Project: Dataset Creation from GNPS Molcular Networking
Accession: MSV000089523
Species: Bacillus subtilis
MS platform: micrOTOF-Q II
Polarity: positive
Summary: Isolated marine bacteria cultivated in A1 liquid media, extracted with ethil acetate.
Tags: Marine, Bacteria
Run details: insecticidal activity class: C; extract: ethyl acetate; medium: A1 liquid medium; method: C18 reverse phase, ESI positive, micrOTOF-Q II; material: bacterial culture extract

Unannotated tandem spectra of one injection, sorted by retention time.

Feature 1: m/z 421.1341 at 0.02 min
126.9657 (7.9)
165.0454 (9.6)
173.0514 (7.5)
286.1244 (7.5)
287.0416 (100.0)
303.0240 (9.4)
305.0557 (98.7)
308.0404 (10.4)
308.9780 (8.1)
328.0667 (61.8)
330.0795 (9.6)
340.0900 (7.5)
363.0535 (7.9)
419.2087 (8.1)

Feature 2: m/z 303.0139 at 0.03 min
100.9625 (100.0)
287.1655 (95.3)

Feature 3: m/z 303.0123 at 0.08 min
92.8908 (9.4)
107.0788 (83.0)
108.0128 (69.8)
115.9492 (26.4)
126.0302 (100.0)
150.9610 (79.2)
231.0243 (64.1)
263.8645 (45.3)
270.0968 (45.3)
270.8071 (50.9)
300.9801 (37.7)

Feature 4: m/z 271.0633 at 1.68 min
94.0181 (18.0)
96.0285 (100.0)
98.0549 (62.0)
125.0245 (72.0)
130.9591 (18.0)
131.0611 (76.0)
139.1083 (50.0)
197.0829 (80.0)

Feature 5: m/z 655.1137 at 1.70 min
349.0622 (41.3)
350.0586 (14.9)
372.0729 (14.8)
427.1280 (67.9)
428.1273 (33.0)
429.1233 (26.0)
445.1374 (26.7)
468.1516 (15.4)
541.1217 (98.3)
542.1194 (46.7)
543.1204 (35.8)
559.1372 (31.5)
560.1304 (15.0)
655.1116 (100.0)

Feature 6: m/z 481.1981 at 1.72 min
269.0352 (16.0)
271.0633 (100.0)
272.0657 (48.8)
287.0417 (40.5)
287.1353 (14.1)
305.0519 (33.6)
312.0857 (18.4)
347.0898 (19.5)
362.0412 (16.3)
362.9723 (19.5)
388.0221 (17.1)
421.1243 (29.6)
456.9501 (14.7)
470.8210 (20.5)

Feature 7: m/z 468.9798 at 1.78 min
281.0013 (17.2)
282.9997 (14.0)
292.9427 (12.9)
351.9771 (100.0)
352.9883 (15.2)
353.9669 (15.2)
357.0530 (13.2)
369.9848 (91.7)
370.9908 (20.9)
371.9880 (35.7)
373.0249 (15.2)
375.0034 (41.9)
443.0316 (13.4)
445.9704 (12.8)

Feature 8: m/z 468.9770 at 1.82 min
259.9955 (50.4)
286.9493 (38.1)
288.9305 (42.5)
297.1435 (43.4)
322.9175 (38.1)
334.9144 (100.0)
335.2216 (35.4)
343.0822 (38.1)
352.9323 (54.0)
356.9209 (46.0)
369.9768 (44.2)
375.9749 (51.3)
421.0929 (42.5)
421.2323 (40.7)

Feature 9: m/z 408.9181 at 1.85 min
158.9686 (29.7)
184.0012 (13.8)
271.7934 (8.3)
272.9364 (100.0)
274.9678 (20.7)
277.2504 (8.3)
281.1818 (17.9)
328.9747 (28.3)
333.2480 (11.0)
340.9202 (20.0)
342.0237 (18.6)
362.8779 (9.7)
363.2222 (15.9)
379.0190 (28.3)

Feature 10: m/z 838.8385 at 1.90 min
272.9495 (62.0)
294.9297 (82.6)
295.0278 (51.1)
305.9604 (62.0)
330.0198 (40.2)
421.0453 (45.7)
430.9154 (100.0)
431.9335 (52.2)
498.8991 (76.1)
499.8697 (51.1)
522.9705 (50.0)
524.8788 (40.2)
552.8324 (55.4)
703.9034 (42.4)

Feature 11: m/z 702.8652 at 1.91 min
249.0016 (35.0)
264.9475 (35.8)
293.8818 (30.0)
294.9601 (50.8)
326.8813 (34.2)
330.0089 (33.3)
344.8588 (30.8)
362.9296 (79.2)
374.8116 (54.2)
383.9670 (34.2)
428.8565 (30.8)
430.9233 (100.0)
440.8645 (36.7)
521.9544 (42.5)

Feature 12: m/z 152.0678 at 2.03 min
93.0568 (4.7)
94.0551 (7.5)
97.0323 (3.5)
105.0491 (6.3)
106.0600 (7.3)
108.0790 (18.8)
110.0363 (100.0)
120.0553 (3.6)
121.0423 (5.1)
122.1363 (4.8)
123.0657 (10.2)
124.0553 (5.0)
136.0703 (19.2)
137.0872 (3.9)

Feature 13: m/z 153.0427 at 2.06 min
92.0448 (11.8)
93.0552 (13.4)
94.0594 (4.8)
106.0621 (5.1)
108.0772 (22.2)
109.0511 (7.2)
110.0377 (100.0)
111.0877 (8.5)
118.0575 (8.5)
128.0455 (6.2)
134.0936 (6.1)
136.0684 (11.4)
137.0170 (6.6)
139.1004 (4.8)

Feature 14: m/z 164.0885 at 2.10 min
92.0423 (34.1)
93.0361 (73.8)
95.0486 (35.7)
100.0737 (81.7)
104.0528 (69.0)
105.0646 (35.7)
106.0900 (34.9)
108.0782 (43.7)
109.0859 (32.5)
110.0656 (41.3)
117.0537 (33.3)
119.0565 (31.7)
132.0737 (35.7)
146.0714 (100.0)

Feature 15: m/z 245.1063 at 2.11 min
94.0605 (6.1)
97.0680 (4.4)
98.0567 (18.0)
102.0900 (4.6)
105.0332 (5.2)
107.0527 (5.9)
108.0654 (5.5)
110.0598 (18.8)
113.0364 (7.8)
114.0540 (3.8)
125.0706 (100.0)
126.0669 (5.3)
153.1073 (4.1)
181.0984 (31.6)

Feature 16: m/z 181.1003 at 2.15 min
93.0584 (35.3)
94.0620 (61.8)
96.0400 (29.4)
98.0501 (39.0)
104.0622 (30.2)
107.0783 (44.1)
110.0663 (30.9)
112.0167 (33.1)
119.0537 (34.6)
122.0569 (100.0)
125.1065 (46.3)
133.0440 (39.0)
137.0789 (27.2)
164.0754 (32.3)

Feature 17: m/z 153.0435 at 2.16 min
92.0497 (6.8)
93.0373 (6.4)
97.0412 (6.0)
99.0875 (7.2)
107.0611 (11.2)
108.1031 (9.7)
110.0302 (100.0)
123.0573 (7.2)
127.0838 (18.4)
128.0434 (7.9)
134.0683 (9.9)
138.0543 (5.6)
153.0473 (14.3)

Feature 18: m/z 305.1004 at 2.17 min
108.0384 (33.3)
110.0346 (100.0)
111.0333 (19.3)
119.0313 (8.3)
122.0693 (16.6)
123.0746 (20.9)
125.0355 (7.7)
128.0478 (15.2)
153.0400 (14.0)
269.0868 (11.8)
274.1027 (12.6)
277.1163 (69.7)
278.1263 (8.0)
303.1454 (8.5)

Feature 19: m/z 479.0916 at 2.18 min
96.0407 (23.5)
98.0547 (17.1)
108.0431 (54.2)
110.0687 (69.7)
122.0639 (20.2)
125.0691 (23.9)
136.0615 (100.0)
267.0828 (42.5)
268.0748 (17.4)
269.0844 (34.5)
277.0127 (18.7)
281.0610 (21.1)
291.1174 (21.1)
438.1752 (28.4)

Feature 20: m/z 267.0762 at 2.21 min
106.0567 (5.9)
107.0471 (10.0)
108.0498 (7.9)
109.0383 (9.5)
110.0350 (13.6)
115.0497 (10.9)
119.0336 (45.9)
120.0950 (6.1)
122.0673 (11.2)
135.0562 (7.5)
136.0597 (100.0)
137.0583 (9.1)
153.0424 (9.2)
251.0206 (4.9)

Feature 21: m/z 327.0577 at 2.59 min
105.0565 (66.7)
108.0877 (45.2)
110.0336 (100.0)
112.0760 (44.0)
123.0892 (47.6)
137.0343 (51.2)
146.0884 (53.6)
173.1289 (57.1)
259.9576 (65.5)
275.0869 (47.6)
297.1134 (50.0)
303.0357 (66.7)
310.1045 (94.0)
325.1409 (52.4)

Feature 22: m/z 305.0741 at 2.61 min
110.0347 (100.0)
111.0371 (5.3)
122.0579 (7.3)
128.0505 (3.3)
136.0163 (11.6)
153.0462 (15.6)
154.0268 (8.6)

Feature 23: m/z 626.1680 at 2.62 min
110.0378 (4.4)
153.0413 (100.0)
154.0410 (8.4)
170.0603 (3.2)
171.0541 (4.0)
305.0761 (82.1)
306.0844 (17.9)
343.0181 (3.8)
495.0556 (4.8)

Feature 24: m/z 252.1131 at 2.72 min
92.0186 (8.3)
93.9869 (3.9)
94.0392 (13.5)
109.0509 (13.0)
110.0586 (6.4)
113.0356 (5.5)
117.0533 (7.4)
119.0333 (64.6)
120.0383 (3.7)
122.0575 (3.4)
127.0560 (6.9)
136.0640 (100.0)
137.0562 (18.1)
138.0563 (5.6)

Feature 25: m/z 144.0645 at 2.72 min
102.0471 (37.5)
112.0336 (33.9)
113.0293 (100.0)
126.0327 (37.5)

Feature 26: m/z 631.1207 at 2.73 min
111.0464 (15.0)
175.0140 (15.0)
279.0844 (13.0)
319.0024 (14.4)
324.0581 (14.4)
327.0560 (100.0)
328.0633 (15.3)
353.0059 (16.7)
354.1969 (12.7)
364.9733 (13.3)
381.0153 (15.5)
404.9642 (16.1)
513.0069 (13.6)
537.9492 (13.6)

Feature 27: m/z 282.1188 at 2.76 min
95.0140 (36.1)
95.0822 (21.8)
108.0402 (43.6)
109.0444 (49.3)
110.0359 (44.7)
112.0715 (20.8)
122.0617 (23.3)
124.0632 (20.3)
133.0502 (88.3)
150.0785 (100.0)
152.0603 (36.5)
152.9268 (21.3)
263.1021 (28.9)
264.0901 (26.4)

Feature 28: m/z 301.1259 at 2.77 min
94.0634 (11.7)
96.0840 (10.2)
107.0471 (21.3)
110.0780 (37.3)
112.0372 (10.0)
119.0452 (13.5)
131.0512 (10.0)
136.0869 (12.0)
139.0993 (10.5)
273.1320 (25.2)
275.1472 (16.7)
283.0894 (12.5)
284.1104 (12.7)
301.1280 (100.0)

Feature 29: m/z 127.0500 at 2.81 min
65.9159 (15.2)
110.0241 (100.0)
127.0529 (79.4)

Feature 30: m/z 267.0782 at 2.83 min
94.0588 (11.5)
95.0661 (9.8)
109.0469 (21.5)
110.0435 (13.4)
111.0549 (9.5)
113.0840 (10.0)
123.0781 (11.9)
127.0475 (10.3)
135.0170 (10.7)
136.0599 (100.0)
137.0757 (16.0)
152.0613 (17.4)
265.1073 (20.5)
267.0762 (48.0)

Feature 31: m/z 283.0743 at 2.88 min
95.0078 (41.7)
109.0810 (100.0)
111.0693 (30.8)
114.0488 (34.1)
115.0367 (37.4)
123.0540 (44.0)
131.0644 (40.7)
133.0495 (45.0)
173.0764 (40.7)
177.0369 (41.7)
265.0663 (47.3)
267.0797 (33.0)
277.0280 (31.9)
281.1042 (72.5)

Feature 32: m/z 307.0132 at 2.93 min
98.0542 (28.1)
111.0253 (22.1)
127.0841 (30.4)
130.0668 (18.4)
154.0378 (20.7)
155.0820 (100.0)
182.0422 (19.8)
219.0269 (19.4)
262.0783 (19.4)
264.9879 (19.4)
288.1188 (22.1)
288.2184 (18.9)
290.1040 (19.8)
305.1084 (22.1)

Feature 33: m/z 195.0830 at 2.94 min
96.0399 (40.3)
97.0722 (46.8)
98.0529 (27.4)
105.0722 (29.8)
110.0551 (100.0)
111.0207 (35.5)
118.0721 (27.4)
122.0814 (30.6)
123.0648 (33.1)
124.0475 (41.9)
135.0413 (34.7)
138.1240 (35.5)
169.1311 (30.6)
175.0903 (35.5)

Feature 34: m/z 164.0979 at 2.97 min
92.0249 (23.6)
94.0566 (34.7)
105.0655 (100.0)
107.0569 (29.9)
108.0479 (50.0)
120.0459 (56.2)
121.0556 (44.4)
129.0364 (16.0)
164.0981 (65.3)

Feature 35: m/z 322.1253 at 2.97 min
96.0432 (56.8)
98.0578 (37.8)
109.0334 (32.4)
110.0627 (29.7)
115.0495 (46.6)
117.0589 (50.7)
118.0637 (32.4)
122.0675 (29.7)
125.0661 (71.6)
132.0820 (35.2)
160.0822 (100.0)
165.0972 (35.8)
260.1487 (41.9)
275.0866 (33.1)

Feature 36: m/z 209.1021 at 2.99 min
92.0509 (12.6)
93.0518 (48.9)
94.0587 (100.0)
98.0561 (16.4)
104.0538 (26.2)
106.0631 (59.4)
108.0473 (30.1)
109.0819 (14.6)
115.0499 (28.2)
122.0539 (25.8)
123.0701 (17.5)
134.0629 (32.1)
150.0555 (80.0)
152.0706 (24.4)

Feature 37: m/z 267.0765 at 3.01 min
94.0343 (20.3)
96.0595 (7.8)
99.0898 (10.1)
107.0363 (13.6)
109.9677 (8.0)
110.0560 (27.5)
113.0354 (8.0)
124.0432 (10.3)
127.0469 (11.7)
135.0232 (10.3)
136.0548 (28.9)
137.0497 (20.3)
265.1041 (8.6)
267.0765 (100.0)

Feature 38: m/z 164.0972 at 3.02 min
87.0577 (30.7)
96.0530 (48.2)
105.0686 (86.9)
107.0763 (40.9)
108.0432 (56.2)
112.0265 (29.2)
119.0330 (35.0)
120.0476 (55.5)
121.0444 (32.8)
122.0384 (24.1)
123.0616 (40.9)
148.0459 (23.4)
162.0817 (55.5)
164.0953 (100.0)

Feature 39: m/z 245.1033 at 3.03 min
94.0526 (4.0)
98.0583 (14.2)
107.0552 (4.7)
108.0824 (3.9)
114.0581 (7.8)
123.0541 (10.1)
125.0707 (100.0)
126.0714 (7.5)
154.1403 (3.2)
181.1009 (32.4)

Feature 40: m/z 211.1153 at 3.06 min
94.0639 (56.5)
98.0574 (18.3)
106.0648 (64.5)
108.0430 (31.1)
114.0931 (22.0)
115.0496 (58.2)
122.0593 (15.4)
123.0676 (20.8)
124.0780 (12.4)
125.0726 (12.5)
127.0897 (20.6)
134.0608 (100.0)
150.0601 (13.7)
152.0718 (52.4)

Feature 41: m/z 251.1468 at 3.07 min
93.0448 (16.7)
97.0414 (4.5)
106.0605 (4.0)
107.0420 (5.9)
108.0457 (22.9)
109.0398 (52.3)
110.0258 (97.8)
113.0392 (11.8)
123.0676 (4.2)
126.0487 (5.8)
127.0491 (100.0)
136.0763 (5.4)
139.0716 (4.6)
251.1460 (16.9)

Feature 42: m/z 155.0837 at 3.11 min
82.0607 (11.2)
93.0451 (9.1)
96.0370 (11.7)
98.0572 (26.2)
99.0874 (17.5)
107.0563 (17.3)
110.0777 (20.3)
112.0502 (11.7)
113.0341 (16.1)
114.0328 (10.0)
115.0820 (100.0)
127.0849 (64.5)
136.0300 (11.0)
155.0808 (29.2)

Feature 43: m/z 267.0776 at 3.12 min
96.9975 (38.0)
107.0542 (47.2)
108.0755 (100.0)
109.0714 (26.8)
109.9821 (13.0)
112.0325 (17.6)
120.0796 (48.2)
122.0620 (30.6)
133.0225 (29.6)
136.0639 (33.3)
143.0678 (46.3)
177.2235 (13.0)
244.1083 (49.1)
265.1183 (39.8)

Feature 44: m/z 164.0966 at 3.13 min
92.0175 (14.5)
94.0402 (87.0)
96.0495 (23.2)
103.0461 (16.7)
105.0581 (22.8)
107.0738 (19.2)
108.0459 (33.3)
118.0600 (15.6)
120.0439 (73.9)
121.0533 (42.0)
122.0478 (18.5)
141.0676 (16.3)
155.1023 (15.9)
164.0947 (100.0)

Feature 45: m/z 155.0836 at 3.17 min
95.0573 (9.0)
97.0361 (8.1)
98.0621 (8.1)
99.0894 (18.1)
100.0912 (8.7)
107.0645 (6.6)
108.0384 (9.8)
111.0594 (8.7)
113.0409 (6.8)
115.0828 (100.0)
125.0602 (8.5)
127.0885 (28.6)
128.0896 (8.5)
137.0702 (10.9)

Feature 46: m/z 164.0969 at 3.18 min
93.0275 (33.7)
94.0339 (65.6)
95.0561 (16.7)
96.0545 (17.4)
104.0441 (31.2)
105.0696 (35.1)
106.0338 (18.4)
108.0440 (51.4)
109.0334 (17.4)
120.0434 (100.0)
121.0427 (46.8)
122.0517 (22.7)
123.0694 (53.6)
130.0380 (17.4)

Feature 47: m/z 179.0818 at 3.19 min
92.0193 (38.3)
95.0185 (35.5)
104.0439 (45.8)
105.0614 (36.5)
110.0779 (25.2)
111.9646 (36.5)
117.0645 (59.8)
119.0300 (33.6)
120.0573 (37.4)
121.0731 (100.0)
131.0709 (38.3)
133.0840 (45.8)
135.0683 (41.1)
136.0638 (25.2)

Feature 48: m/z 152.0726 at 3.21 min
99.0868 (53.9)
106.0351 (5.5)
108.0651 (57.1)
110.0479 (100.0)

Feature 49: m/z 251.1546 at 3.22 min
93.0398 (14.2)
94.0512 (3.7)
95.0533 (6.6)
99.0636 (4.4)
103.9282 (3.9)
107.0428 (12.6)
108.0409 (24.1)
110.0695 (100.0)
111.0889 (3.5)
113.0307 (3.7)
114.0292 (4.7)
123.0587 (3.4)
136.0612 (9.8)
144.0555 (3.8)

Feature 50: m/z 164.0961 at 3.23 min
94.0382 (98.8)
95.0524 (41.4)
103.0473 (21.7)
105.0580 (32.0)
107.0604 (23.4)
108.0477 (50.4)
119.0310 (22.9)
120.0404 (49.2)
121.0545 (36.5)
122.0571 (19.7)
123.0632 (27.5)
148.0565 (22.1)
149.0669 (19.3)
164.0953 (100.0)

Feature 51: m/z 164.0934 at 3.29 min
94.0332 (58.2)
95.0926 (17.9)
96.0556 (32.1)
105.0560 (53.7)
106.0613 (42.5)
107.0775 (35.1)
108.0426 (41.8)
119.0630 (44.0)
120.0535 (37.3)
121.0515 (51.5)
122.0527 (23.1)
123.0834 (32.8)
148.0637 (17.2)
164.0909 (100.0)

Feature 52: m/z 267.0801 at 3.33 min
91.0592 (51.7)
101.0143 (41.4)
108.0423 (42.5)
109.0519 (36.8)
116.0406 (33.3)
119.0464 (74.7)
133.0492 (44.8)
135.0869 (51.7)
136.0796 (42.5)
142.0466 (47.1)
151.0452 (34.5)
152.0573 (100.0)
255.0908 (41.4)
265.1445 (31.0)

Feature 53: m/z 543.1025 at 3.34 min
267.0802 (27.8)
296.1183 (22.6)
297.1210 (31.9)
298.1355 (39.9)
299.0818 (35.8)
301.0638 (34.0)
302.1209 (28.1)
316.0457 (26.0)
317.0296 (100.0)
340.0370 (38.9)
344.0573 (29.2)
430.0926 (22.2)
432.0645 (24.3)
543.0975 (67.7)

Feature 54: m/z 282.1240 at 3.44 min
94.0367 (63.3)
108.0348 (25.0)
109.0595 (25.5)
110.0387 (36.7)
111.0579 (39.3)
112.0347 (21.4)
123.0702 (20.9)
125.0764 (29.1)
137.0414 (79.1)
150.0771 (26.0)
152.0535 (23.0)
188.9104 (17.3)
280.1314 (18.9)
282.1260 (100.0)

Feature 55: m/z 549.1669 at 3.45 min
144.0441 (12.7)
267.0794 (100.0)
269.0875 (14.6)
273.1069 (12.4)
302.1089 (17.2)
303.1190 (21.9)
304.1229 (19.8)
305.0888 (91.2)
306.0966 (28.4)
308.1370 (15.8)
317.0262 (19.3)
388.0795 (12.7)
433.1035 (45.6)
435.1090 (29.4)

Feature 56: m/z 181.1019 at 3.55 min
97.0014 (26.3)
97.9553 (5.1)
98.0585 (43.1)
107.0568 (71.5)
119.0580 (34.3)
120.0776 (24.1)
122.0544 (100.0)
125.0743 (65.7)
131.0579 (56.9)
153.0900 (25.5)

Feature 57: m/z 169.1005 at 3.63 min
93.0640 (25.0)
98.0612 (100.0)
106.0666 (40.9)
107.0610 (24.2)
108.0669 (28.0)
109.0893 (5.3)
113.1046 (36.4)
124.0797 (19.7)
126.0509 (32.6)
134.0663 (22.0)
152.0690 (27.3)

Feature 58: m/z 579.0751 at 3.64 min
317.0199 (34.1)
333.0817 (27.1)
333.9905 (17.8)
334.1170 (26.2)
334.9887 (100.0)
335.0978 (35.6)
336.1220 (24.6)
336.9866 (28.9)
340.0422 (24.0)
352.9874 (20.5)
353.9925 (17.2)
376.0144 (29.2)
543.1115 (59.3)
544.1070 (22.7)

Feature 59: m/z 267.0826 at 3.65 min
94.0370 (14.2)
100.0714 (11.7)
106.0452 (22.3)
107.0523 (33.5)
108.0665 (13.2)
117.0370 (15.5)
123.0715 (23.6)
129.0492 (12.4)
135.0547 (17.5)
137.0394 (11.4)
150.0784 (22.1)
158.0549 (14.2)
265.0966 (12.4)
267.0861 (100.0)

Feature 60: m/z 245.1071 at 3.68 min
98.0573 (12.0)
125.0703 (100.0)
126.0720 (7.6)
153.1047 (3.1)
181.0993 (34.7)
182.0993 (3.3)

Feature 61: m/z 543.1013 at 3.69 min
253.0235 (15.0)
267.0814 (16.1)
269.0450 (7.8)
296.0771 (23.3)
297.1403 (24.0)
300.1148 (9.6)
301.1655 (48.3)
302.0893 (7.8)
303.1479 (8.3)
317.0263 (40.4)
340.0437 (19.6)
479.0988 (12.6)
541.1115 (14.1)
543.0990 (100.0)

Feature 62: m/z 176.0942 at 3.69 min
91.0329 (42.3)
92.0453 (29.9)
93.0510 (100.0)
105.0523 (93.4)
108.0543 (25.5)
109.0720 (40.1)
117.0553 (33.6)
121.0733 (35.8)
127.0357 (20.4)
130.0677 (35.8)
133.0823 (21.2)
146.0569 (28.5)
148.1181 (24.8)
160.0706 (29.9)

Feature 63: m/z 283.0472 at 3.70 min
98.0430 (35.1)
106.0391 (67.5)
107.0460 (58.5)
108.0425 (55.8)
111.0886 (55.8)
123.0695 (42.8)
124.0872 (24.7)
127.0472 (71.5)
130.0628 (58.5)
133.0458 (22.1)
150.0835 (53.2)
266.0778 (100.0)
266.9617 (68.8)
281.1003 (100.0)

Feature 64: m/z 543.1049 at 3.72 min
267.0719 (12.8)
296.0955 (10.5)
297.0980 (8.7)
298.1257 (9.6)
299.0145 (11.4)
299.1360 (7.7)
300.1099 (7.9)
301.1664 (29.9)
302.0926 (8.2)
317.0238 (29.1)
318.0251 (6.5)
340.0455 (9.3)
479.1061 (21.8)
543.1003 (100.0)

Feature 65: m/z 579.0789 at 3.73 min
299.0165 (27.6)
317.0181 (33.8)
333.1080 (26.0)
334.9879 (100.0)
335.9958 (22.9)
336.9947 (34.5)
337.9861 (14.9)
340.0480 (16.4)
351.9977 (18.2)
376.0167 (22.8)
542.0984 (16.8)
543.1044 (45.8)
544.0992 (15.9)
545.1032 (18.1)

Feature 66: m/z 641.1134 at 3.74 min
266.1089 (33.7)
283.0421 (17.7)
317.0239 (15.0)
340.0370 (19.4)
342.0651 (17.1)
394.1690 (18.6)
397.0100 (16.8)
398.1566 (60.1)
399.1596 (32.8)
527.1296 (100.0)
528.1525 (26.3)
542.1073 (40.2)
543.1074 (53.7)
544.0998 (16.6)

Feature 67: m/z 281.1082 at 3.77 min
105.0671 (3.8)
108.0457 (4.0)
109.0687 (7.2)
110.0510 (3.6)
112.0905 (4.2)
122.0619 (3.3)
123.0753 (30.2)
131.0628 (3.6)
253.1661 (4.6)
261.1721 (3.5)
263.1433 (5.0)
264.0869 (3.8)
279.1086 (4.6)
281.1094 (100.0)

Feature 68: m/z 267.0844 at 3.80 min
91.0525 (31.4)
100.0714 (73.5)
103.0570 (12.9)
107.0495 (64.0)
108.0510 (15.1)
109.0451 (7.6)
124.0659 (7.2)
133.0497 (10.9)
134.0605 (11.1)
137.0497 (7.6)
143.0684 (8.6)
249.1066 (7.8)
265.1265 (11.1)
267.0848 (100.0)

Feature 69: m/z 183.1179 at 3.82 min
91.0403 (52.7)
92.0484 (80.7)
94.0632 (100.0)
95.0537 (41.9)
95.9963 (39.8)
96.0384 (43.0)
101.0720 (39.8)
105.0413 (77.4)
106.0529 (47.3)
108.0374 (51.6)
124.0268 (43.0)
125.0638 (32.3)
126.0546 (45.2)
136.0731 (47.3)

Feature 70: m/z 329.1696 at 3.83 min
97.0253 (2.0)
106.0576 (1.7)
109.0756 (10.6)
114.0712 (1.8)
127.0472 (1.8)
137.0816 (2.5)
155.0842 (2.0)
257.1373 (1.7)
283.1313 (1.8)
293.1230 (1.9)
295.1110 (1.8)
311.1714 (1.9)
312.1404 (2.3)
329.1721 (100.0)

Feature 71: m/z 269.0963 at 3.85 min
93.0707 (10.2)
96.0840 (9.2)
100.0716 (100.0)
100.9550 (4.0)
103.0549 (12.4)
113.0350 (13.4)
121.0377 (11.2)
123.0771 (12.2)
126.0502 (15.1)
130.0822 (19.8)
138.0588 (10.2)
142.1221 (9.4)
267.0929 (41.2)
269.0974 (21.6)

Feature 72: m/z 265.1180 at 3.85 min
91.0494 (9.1)
94.0641 (19.1)
107.0464 (100.0)
108.0476 (29.5)
111.0194 (8.7)
112.0702 (8.7)
113.0758 (13.5)
118.0689 (9.8)
119.0605 (8.7)
121.0776 (9.3)
122.0571 (32.2)
123.0719 (12.2)
130.0710 (9.1)
148.0403 (9.5)

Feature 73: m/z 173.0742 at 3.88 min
102.0401 (90.1)
103.0547 (100.0)
104.0372 (23.7)
105.0739 (29.8)
112.0172 (69.5)
126.0306 (27.5)
128.0421 (44.3)
129.0609 (38.9)
130.0615 (80.2)
131.0661 (53.4)
145.0820 (39.7)
146.0808 (38.9)
156.0728 (28.2)
157.0853 (29.0)

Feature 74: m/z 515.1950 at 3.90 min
267.0770 (58.3)
268.0804 (13.3)
269.0923 (100.0)
270.0948 (21.1)
271.0887 (4.7)
272.0791 (3.5)

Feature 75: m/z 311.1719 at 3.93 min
96.0724 (9.7)
97.0236 (12.0)
100.0743 (18.4)
106.0580 (10.3)
107.0516 (13.3)
123.0829 (58.2)
124.0745 (10.9)
147.0560 (10.7)
153.0360 (12.0)
263.1320 (11.2)
292.1433 (18.2)
293.1622 (100.0)
294.1715 (25.1)
309.1487 (61.1)

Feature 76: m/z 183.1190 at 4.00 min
90.0469 (45.9)
97.0888 (31.2)
97.9704 (82.6)
104.0978 (37.6)
110.0598 (42.2)
111.0752 (37.6)
112.1053 (32.1)
118.9440 (36.7)
120.0810 (75.2)
122.0610 (100.0)
123.0047 (34.9)
126.0568 (72.5)
151.0617 (31.2)
165.0552 (33.9)

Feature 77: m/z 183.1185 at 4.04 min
95.0645 (30.3)
96.0770 (23.7)
97.9667 (32.9)
98.0573 (100.0)
99.0779 (25.0)
101.0625 (23.7)
109.0731 (42.8)
110.0656 (29.0)
115.0488 (41.5)
122.0751 (32.9)
123.0686 (23.0)
128.0867 (26.3)
134.0518 (25.7)
140.0250 (26.3)

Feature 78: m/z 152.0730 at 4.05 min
96.0637 (15.6)
107.0564 (52.0)
108.0424 (24.3)
110.0571 (100.0)
124.0752 (26.0)

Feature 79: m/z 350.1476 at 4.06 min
108.0440 (10.0)
120.0490 (12.9)
158.9835 (10.2)
160.0548 (25.6)
258.0885 (12.0)
267.1261 (14.1)
279.1396 (15.9)
292.0088 (10.5)
298.0719 (11.5)
312.1404 (11.0)
332.2260 (11.7)
347.1251 (11.2)
348.1322 (11.0)
350.1425 (100.0)

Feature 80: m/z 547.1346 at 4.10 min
269.0939 (100.0)
270.0993 (38.2)
298.1186 (58.0)
300.0818 (31.8)
301.1465 (35.6)
302.1108 (55.4)
303.0298 (38.6)
319.0367 (92.3)
320.0485 (42.5)
360.0555 (34.8)
390.1008 (56.6)
435.1200 (51.1)
455.1090 (30.5)
547.1316 (92.3)

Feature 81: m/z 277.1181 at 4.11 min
86.0480 (17.6)
91.0477 (25.5)
98.0560 (38.8)
99.0892 (17.0)
102.0429 (17.0)
107.0583 (100.0)
108.0488 (40.4)
109.0704 (19.7)
112.0550 (20.7)
123.0779 (63.3)
125.0699 (55.9)
146.0199 (27.7)
155.9597 (19.2)
261.0906 (60.6)

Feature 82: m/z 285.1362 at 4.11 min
93.0353 (86.4)
95.0725 (100.0)
96.0404 (72.9)
98.0774 (79.7)
103.0552 (62.7)
109.0906 (78.0)
111.0409 (64.4)
113.0258 (76.3)
120.0560 (55.9)
128.0758 (62.7)
190.1973 (57.6)
257.1467 (54.2)
266.1292 (66.1)
268.1163 (66.1)

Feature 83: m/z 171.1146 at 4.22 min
69.9507 (20.2)
84.0726 (17.0)
98.0776 (17.5)
100.0811 (22.0)
101.9504 (4.9)
103.0494 (16.6)
115.0479 (15.7)
117.0635 (17.0)
123.0363 (10.3)
126.8918 (13.0)
129.1051 (100.0)
130.1078 (17.0)
143.0700 (16.6)
146.0594 (3.6)

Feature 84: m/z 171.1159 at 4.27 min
82.9293 (11.3)
84.0794 (27.7)
96.0421 (15.7)
98.0049 (13.2)
100.0735 (14.5)
110.0055 (16.0)
111.0914 (13.5)
112.0748 (10.7)
113.0397 (11.3)
116.1038 (11.0)
129.1009 (100.0)
130.1550 (15.4)
144.0763 (11.0)
151.0811 (11.6)

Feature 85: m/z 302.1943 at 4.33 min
95.0860 (13.9)
101.0602 (11.9)
102.0882 (50.4)
110.0989 (20.0)
130.0312 (13.7)
134.0900 (12.4)
136.1064 (11.4)
141.0612 (11.4)
259.1592 (13.7)
270.0811 (14.7)
270.1617 (16.5)
283.1570 (16.0)
285.1225 (15.7)
302.1972 (100.0)

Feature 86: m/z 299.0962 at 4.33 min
98.0560 (34.7)
99.0333 (33.9)
104.0433 (41.3)
108.0894 (32.2)
110.0702 (37.2)
121.0641 (39.7)
122.0671 (45.5)
130.0607 (100.0)
131.0605 (33.1)
155.0720 (39.7)
210.8828 (35.5)
273.0543 (34.7)
283.1382 (46.3)
284.1617 (38.0)

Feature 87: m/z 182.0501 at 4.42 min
91.0506 (20.0)
94.0614 (42.0)
95.0523 (23.1)
95.0946 (23.6)
105.0550 (24.1)
106.0642 (32.8)
107.0445 (48.2)
109.0570 (46.1)
120.0607 (28.2)
122.0557 (22.6)
123.0175 (22.6)
123.0907 (100.0)
135.0742 (21.0)
138.0533 (21.0)

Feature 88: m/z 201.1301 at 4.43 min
95.0564 (7.2)
96.0401 (6.8)
97.0728 (7.3)
98.0037 (6.5)
103.0501 (11.4)
112.0621 (6.6)
115.0519 (18.3)
116.0564 (7.1)
117.0533 (7.0)
123.0770 (100.0)
124.0782 (9.1)
126.0873 (8.3)
128.0605 (8.3)
184.0402 (6.1)

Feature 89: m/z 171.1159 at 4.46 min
99.0156 (11.8)
102.0485 (12.3)
108.0601 (16.7)
109.0709 (11.0)
112.0179 (21.9)
112.9095 (9.6)
113.0214 (19.7)
115.0275 (18.4)
122.0795 (18.0)
126.0351 (35.5)
129.0999 (100.0)
130.1022 (24.1)
141.0571 (17.5)
142.0608 (6.1)

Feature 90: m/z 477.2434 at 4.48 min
102.0868 (11.9)
107.0437 (29.8)
111.0463 (12.1)
122.1036 (12.1)
136.0761 (10.7)
137.0722 (14.5)
250.1142 (33.7)
251.1304 (16.7)
252.1065 (18.4)
277.1166 (100.0)
285.1367 (15.0)
289.0841 (11.1)
348.0355 (11.1)
361.1006 (20.6)

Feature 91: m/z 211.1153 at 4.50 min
92.0477 (9.8)
98.0503 (22.0)
107.0618 (9.8)
109.0842 (10.7)
113.0335 (16.8)
113.1014 (20.2)
114.0518 (22.0)
114.1072 (12.5)
115.0556 (100.0)
123.0903 (10.0)
124.0793 (22.7)
127.1263 (10.0)
130.0686 (11.1)
141.1034 (20.4)
